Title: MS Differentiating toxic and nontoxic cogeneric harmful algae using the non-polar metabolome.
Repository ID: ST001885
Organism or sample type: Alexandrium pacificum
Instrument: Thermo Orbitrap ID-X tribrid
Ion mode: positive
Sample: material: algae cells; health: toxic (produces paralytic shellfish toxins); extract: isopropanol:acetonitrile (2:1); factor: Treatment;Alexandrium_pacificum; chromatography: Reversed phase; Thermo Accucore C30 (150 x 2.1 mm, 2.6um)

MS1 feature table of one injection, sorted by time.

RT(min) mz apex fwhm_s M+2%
7.23 926.723 1.5e6 7 -
7.24 922.786 4.4e6 4 24
7.24 912.765 3.8e6 17 15
7.24 843.648 2.8e6 4 -
7.24 866.723 1.9e6 3 -
7.24 876.708 1.1e6 3 -
7.25 800.716 3.1e6 4 11
7.25 775.664 9.4e5 6 -
7.25 760.621 7.5e5 2 -
7.25 966.812 6.6e5 3 -
7.25 1709.364 6.4e5 2 -
7.26 946.786 3.8e6 4 -
7.26 916.739 3.3e6 4 -
7.26 850.692 3.1e6 6 21
7.26 867.648 2.7e6 4 -
7.26 1760.385 1.2e6 2 -
7.26 944.740 1.1e6 6 -
7.26 1733.366 7.7e5 3 101
7.26 744.652 6.5e5 5 -
7.27 841.690 1.4e6 4 -
7.27 900.708 1.3e6 13 -
7.27 943.736 9.9e5 6 -
7.27 1759.382 6.1e5 2 -
7.28 906.812 4.2e6 4 16
7.28 1534.153 4.0e6 4 50
7.28 920.828 1.9e6 4 -
7.28 944.828 9.8e5 4 -
7.28 369.352 9.0e5 6 -
7.28 865.769 8.0e5 6 -
7.28 791.616 6.2e5 2 -
7.28 1407.137 6.1e5 4 77
7.29 930.812 1.7e6 5 -
7.29 774.661 1.4e6 7 -
7.29 956.828 1.4e6 4 18
7.29 870.755 1.3e6 4 -
7.29 1433.153 1.2e6 3 38
7.29 730.614 1.1e6 6 -
7.29 932.828 1.1e6 6 -
7.29 847.758 8.1e5 3 -
7.29 846.755 7.1e5 4 -
7.29 1084.852 7.1e5 5 54
7.29 970.843 6.8e5 4 -
7.29 695.576 6.5e5 4 -
7.30 995.710 3.9e6 3 25
7.30 1074.849 3.7e6 3 29
7.30 1024.833 3.0e6 4 26
7.30 1096.852 2.5e6 3 31
7.30 1018.786 2.2e6 2 26
7.30 832.739 1.4e6 4 -
7.30 856.739 1.4e6 3 17
7.30 913.711 1.3e6 4 -
7.30 882.755 1.2e6 4 24
7.30 479.392 1.2e6 26 -
7.30 698.630 1.2e6 4 -
7.30 896.770 8.5e5 4 -
7.30 1086.818 8.4e5 3 -
7.30 892.708 6.9e5 7 -
7.30 1242.985 6.4e5 4 -
7.30 817.690 6.3e5 7 -
7.31 838.729 4.0e6 4 15
7.31 754.635 3.2e6 3 15
7.31 945.694 2.2e6 5 24
7.31 968.770 1.5e6 4 -
7.31 864.765 1.4e6 6 -
7.31 980.828 1.1e6 4 -
7.31 810.719 6.4e5 7 42
7.32 737.608 2.1e6 4 -
7.32 784.703 1.1e6 4 -
7.32 1006.843 1.0e6 5 -
7.32 890.781 9.4e5 7 -
7.32 962.781 8.1e5 6 -
7.32 952.739 8.0e5 4 -
7.32 1045.726 6.5e5 4 -
7.32 1142.368 6.3e5 2 -
7.32 919.736 6.1e5 6 -
7.33 838.750 2.1e6 2 -
7.33 1402.968 1.9e6 4 53
7.33 1303.364 1.2e6 4 99
7.33 891.705 1.2e6 6 -
7.33 843.705 1.1e6 6 -
7.33 720.650 1.0e6 3 -
7.33 889.769 9.5e5 12 -
7.33 1110.849 8.0e5 4 52
7.34 784.718 1.1e6 5 26
7.34 948.802 3.6e6 6 -
7.34 1505.153 1.2e6 4 55
7.34 1327.064 1.0e6 4 42
7.34 871.823 8.3e5 3 -
7.34 872.826 7.6e5 3 -
7.34 1532.172 7.2e5 3 -
7.34 1786.401 7.2e5 2 -
7.34 885.839 6.4e5 4 -
7.35 869.663 3.1e6 6 18
7.35 942.755 1.9e6 4 -
7.35 893.743 1.5e6 4 -
7.35 800.677 1.3e6 6 19
7.35 839.753 1.2e6 6 -
7.36 876.708 2.7e6 4 20
7.36 908.792 9.8e5 4 -
7.36 775.621 8.1e5 4 -
7.36 972.765 8.1e5 4 21
7.36 724.645 7.4e5 4 -
7.36 919.757 7.3e5 2 -
7.36 750.661 6.4e5 4 -
7.37 711.571 8.5e5 4 -
7.37 1531.169 6.3e5 4 -
7.38 1421.153 3.7e6 4 50
7.38 943.758 1.7e6 4 -
7.38 1066.786 1.6e6 3 37
7.38 798.676 1.2e6 4 -
7.38 882.776 1.1e6 4 -
7.38 906.776 7.3e5 5 -
7.38 812.692 6.3e5 4 -
7.39 872.770 3.7e6 3 18
7.39 793.632 3.4e6 3 15
7.39 816.708 1.9e6 4 -
7.39 1379.106 1.1e6 3 45
7.39 846.718 8.9e5 3 -
7.39 970.785 7.3e5 6 -
7.39 1561.215 6.6e5 4 62
7.40 1042.786 3.3e6 4 29
7.40 1405.122 2.9e6 5 53
7.40 845.663 2.6e6 5 22
7.40 978.755 1.6e6 4 26
7.40 971.710 1.5e6 4 24
7.40 1036.833 1.4e6 8 -
7.40 748.661 6.6e5 7 -
7.41 888.766 1.5e6 14 -
7.42 924.802 4.3e6 4 26
7.43 918.755 3.7e6 4 23
7.43 868.739 2.0e6 5 -
7.43 1713.396 9.0e5 4 107
7.43 1768.367 6.5e5 4 85
7.43 932.770 6.4e5 4 -
7.43 897.838 6.2e5 3 -
7.44 776.677 2.7e6 4 -
7.44 1763.412 1.9e6 3 77
7.44 1737.397 1.3e6 3 77
7.44 1377.383 9.8e5 3 -
7.44 1468.061 6.0e5 3 -
7.45 852.708 3.8e6 4 18
7.45 998.817 3.5e6 4 -
7.45 945.694 3.2e6 5 26
7.45 782.724 3.0e6 4 -
7.45 1813.427 1.8e6 3 65
7.45 1431.138 1.7e6 5 55
7.45 1787.412 1.3e6 3 82
7.45 946.786 1.3e6 4 -
7.45 810.734 1.2e6 3 -
7.45 896.770 1.1e6 5 -
7.45 1050.849 1.1e6 7 -
7.45 969.774 1.0e6 6 -
7.45 1487.200 1.0e6 5 48
7.45 948.765 7.7e5 3 -
7.45 1864.447 7.6e5 3 -
7.45 956.792 6.9e5 7 -
7.46 987.820 1.8e6 3 -
7.46 972.802 1.6e6 3 -
7.46 796.739 1.5e6 3 -
7.46 958.786 1.4e6 4 -
7.46 866.781 3.6e6 4 13
7.46 892.796 1.9e6 3 -
7.46 818.703 7.6e5 3 -
7.46 670.635 6.9e5 4 -
7.47 1567.038 3.8e6 6 58
7.47 1461.185 9.8e5 4 -
7.47 1435.169 6.1e5 3 -
7.48 1018.786 2.3e6 4 27
7.48 173.449 8.2e5 12 -
7.49 1068.802 3.7e6 3 28
7.49 884.771 3.2e6 4 24
7.49 1544.093 2.2e6 4 53
7.49 808.739 1.6e6 4 -
7.49 1430.999 1.1e6 3 41
7.49 822.755 7.5e5 5 -
7.49 1393.121 7.1e5 3 60
7.49 848.771 6.9e5 4 -
7.49 945.752 6.1e5 3 -
7.50 786.734 3.5e6 3 14
7.50 873.839 2.3e6 3 23
7.50 940.797 1.8e6 4 -
7.50 887.854 1.8e6 3 -
7.50 819.648 1.6e6 4 -
7.50 1062.849 1.6e6 3 26
7.50 997.726 1.4e6 3 34
7.50 950.802 1.1e6 3 -
7.50 1076.864 1.1e6 4 40
7.50 1020.880 9.4e5 3 -
7.50 842.724 8.9e5 2 -
7.50 834.755 8.7e5 4 -
7.50 792.687 8.0e5 3 -
7.51 1419.138 1.1e6 4 -
7.51 1591.175 1.1e6 5 74
7.52 921.774 6.6e5 4 -
7.53 937.870 4.2e6 4 23
7.53 897.695 1.6e6 4 22
7.54 963.821 2.3e6 4 -
7.54 960.859 1.4e6 4 -
7.54 977.836 1.2e6 4 -
7.54 910.750 6.7e5 3 -
7.55 1012.833 3.9e6 7 29
7.55 1444.062 2.5e6 5 43
7.55 1026.849 2.4e6 6 33
7.55 948.859 1.4e6 4 22
7.55 970.786 1.4e6 5 -
7.55 1791.443 1.1e6 2 56
7.55 972.802 1.0e6 3 -
7.55 974.875 8.9e5 4 -
7.55 870.724 7.7e5 4 -
7.55 788.654 7.3e5 4 -
7.56 878.723 3.5e6 5 23
7.56 928.739 3.4e6 4 22
7.56 934.844 2.8e6 4 -
7.56 1765.428 1.3e6 4 -
7.56 1815.444 9.9e5 3 -
7.56 1451.402 9.8e5 4 -
7.56 1228.969 8.3e5 7 -
7.56 1292.404 7.3e5 4 -
7.56 931.758 7.3e5 7 -
7.56 1841.459 7.2e5 4 108
7.57 1470.077 2.1e6 4 66
7.57 848.734 1.8e6 4 -
7.57 1045.805 1.2e6 3 -
7.57 1044.801 1.1e6 4 -
7.57 839.754 9.2e5 4 -
7.57 1694.352 8.1e5 4 78
7.57 1094.817 4.3e6 4 36
7.57 1689.397 1.9e6 3 57
7.57 1716.416 1.3e6 8 -
7.57 846.754 1.1e6 4 -
7.57 1563.350 1.1e6 3 -
7.57 1739.412 9.1e5 4 109
7.58 818.724 3.7e6 4 18
7.58 904.739 2.8e6 5 24
7.58 1613.366 2.0e6 3 65
7.58 1564.354 1.7e6 3 22
7.58 980.770 1.2e6 5 -
7.58 1501.216 9.8e5 4 53
7.58 1587.350 7.7e5 3 62
7.58 811.621 6.4e5 3 -
7.59 884.770 3.6e6 4 -
7.59 868.739 2.5e6 3 -
7.59 954.755 2.2e6 6 -
7.59 898.750 2.0e6 3 -
7.59 828.708 2.0e6 10 -
7.59 819.648 1.7e6 3 18
7.59 1475.200 1.5e6 4 53
7.59 1618.321 1.2e6 3 72
7.59 1663.382 1.1e6 3 88
7.59 772.661 9.9e5 3 -
7.59 896.771 9.2e5 3 -
7.59 1229.973 8.5e5 7 -
7.59 882.755 7.7e5 3 -
7.59 495.441 6.7e5 3 -
7.59 1668.337 6.6e5 3 85
7.59 1744.368 6.5e5 3 -
7.59 1108.854 6.4e5 3 -
7.59 1637.366 6.2e5 2 -
7.60 1407.137 4.0e6 4 45
7.60 726.661 2.5e6 4 -
7.60 802.692 2.3e6 4 18
7.60 869.742 2.3e6 3 35
7.60 898.786 2.2e6 4 -
7.60 812.734 1.7e6 4 -
7.60 897.774 8.4e5 3 -
7.60 1558.109 6.1e5 4 35
7.61 866.781 1.6e6 4 -
7.61 752.677 1.2e6 4 -
7.62 1459.169 4.5e6 4 56
7.62 900.744 1.4e6 4 37
7.62 1520.093 1.1e6 4 60
7.62 1715.412 8.0e5 8 -
7.63 837.839 1.9e6 5 25
7.63 1717.422 7.5e5 9 -
7.63 1672.177 6.2e5 6 74
7.64 949.805 6.2e5 4 -
7.65 1489.216 3.6e6 4 47
7.65 1038.849 3.4e6 4 29
7.65 823.823 2.4e6 4 21
7.65 920.771 2.3e6 4 -
7.65 1817.460 1.5e6 3 97
7.65 996.802 1.2e6 4 -
7.65 1767.443 1.1e6 4 -
7.65 1867.476 9.5e5 3 81
7.65 1742.432 8.3e5 7 -
7.65 1020.802 7.3e5 4 -
7.65 1793.455 7.2e5 3 -
7.66 1515.231 2.6e6 4 74
7.66 971.780 2.5e6 4 -
7.66 973.725 2.1e6 4 -
7.66 1458.078 1.9e6 4 46
7.66 1052.864 1.7e6 4 -
7.66 1455.033 9.7e5 3 55
7.66 1843.475 6.2e5 4 -
7.67 1070.817 3.7e6 3 30
7.67 1496.093 2.0e6 3 47
7.67 878.724 1.4e6 4 -
7.67 1773.403 7.3e5 6 -
7.68 772.649 2.0e6 3 13
7.68 778.692 1.5e6 6 -
7.68 1120.833 1.2e6 3 33
7.68 930.755 8.4e5 5 -
7.68 1365.425 6.7e5 3 73
7.68 926.817 4.1e6 7 26
7.68 847.679 2.6e6 4 23
7.68 1484.093 9.7e5 5 71
7.68 1132.854 8.1e5 8 -
7.68 1525.421 6.1e5 3 -
7.69 1615.382 1.0e6 3 80
7.69 874.750 7.9e5 3 -
7.69 1038.885 7.7e5 5 -
7.69 875.854 7.5e5 3 -
7.69 1620.337 6.3e5 3 68
7.70 1572.124 1.8e6 3 54
7.70 1667.413 1.4e6 3 80
7.70 890.781 1.4e6 4 -
7.70 1546.108 1.0e6 4 83
7.70 1646.353 7.1e5 6 -
7.70 1447.169 7.0e5 8 -
7.70 1723.387 6.8e5 3 -
7.71 896.771 2.4e6 7 -
7.71 1743.443 1.2e6 8 78
7.71 788.749 1.1e6 4 -
7.71 1039.888 8.4e5 3 -
7.71 1459.031 7.9e5 3 -
7.71 873.773 6.8e5 3 -
7.72 752.692 3.3e6 4 15
7.72 1717.429 2.0e6 4 79
7.72 766.708 1.9e6 3 -
7.72 940.797 1.4e6 4 -
7.72 682.613 1.4e6 3 -
7.72 1016.855 1.3e6 3 -
7.72 683.617 1.1e6 4 -
7.72 1774.414 6.7e5 5 -
7.72 703.603 6.3e5 5 -
7.73 1014.849 4.0e6 5 -
7.73 902.760 2.7e6 4 -
7.73 804.708 1.9e6 5 -
7.73 924.802 1.8e6 5 -
7.73 665.587 1.2e6 4 -
7.73 1794.463 1.1e6 5 79
7.73 798.719 1.0e6 6 -
7.73 949.726 9.3e5 6 -
7.73 1448.173 6.9e5 7 -
7.74 1769.458 3.0e6 4 73
7.74 1028.864 2.3e6 5 34
7.74 1845.490 1.3e6 4 -
7.74 1583.335 9.4e5 3 -
7.74 573.488 9.2e5 4 -
7.74 998.798 8.9e5 6 -
7.74 1591.383 7.5e5 3 55
7.74 1824.431 6.3e5 6 -
7.75 924.713 4.3e6 6 -
7.75 1895.507 2.4e6 4 90
7.75 974.817 1.8e6 4 -
7.75 1641.397 1.7e6 4 81
7.75 173.448 1.7e6 4 -
7.75 947.779 1.2e6 4 -
7.75 1024.833 1.1e6 4 -
7.75 1691.414 1.1e6 3 -
7.75 1945.523 9.7e5 3 97
7.75 1463.319 8.9e5 2 66
7.75 796.739 8.7e5 4 -
7.75 1634.353 6.1e5 3 -
7.76 1078.880 2.5e6 4 29
7.76 854.724 2.2e6 10 18
7.76 805.711 1.3e6 6 -
7.76 666.590 8.4e5 3 -
7.76 956.771 7.5e5 7 -
7.76 495.441 7.4e5 6 -
7.76 1489.335 7.2e5 2 -
7.76 960.802 6.6e5 6 -
7.77 1064.864 3.8e6 5 35
7.77 836.771 3.5e6 6 17
7.77 1919.506 3.2e6 3 81
7.77 1015.852 2.8e6 6 -
7.77 850.786 2.1e6 4 -
7.77 745.632 2.1e6 4 -
7.77 894.813 1.6e6 4 -
7.77 1446.077 1.4e6 4 -
7.77 999.741 1.4e6 6 -
7.77 672.596 1.3e6 3 -
7.77 1874.446 1.3e6 4 75
7.77 896.761 1.2e6 3 -
7.77 1436.161 7.5e5 6 -
7.77 1146.849 7.1e5 4 -
7.77 959.783 6.4e5 6 -
7.77 923.770 6.2e5 5 -
7.78 986.817 8.0e5 4 -
7.78 1023.818 7.0e5 8 -
7.78 989.700 6.1e5 3 -
7.79 880.739 1.2e6 9 -
7.79 698.666 1.0e6 4 -
7.79 1134.870 2.6e6 7 -
7.79 1439.444 1.2e6 3 60
7.79 1694.432 1.0e6 4 -
7.79 762.734 7.8e5 3 -
7.79 875.854 7.0e5 2 -
7.80 1498.109 2.1e6 5 41
7.80 848.770 7.0e5 5 -
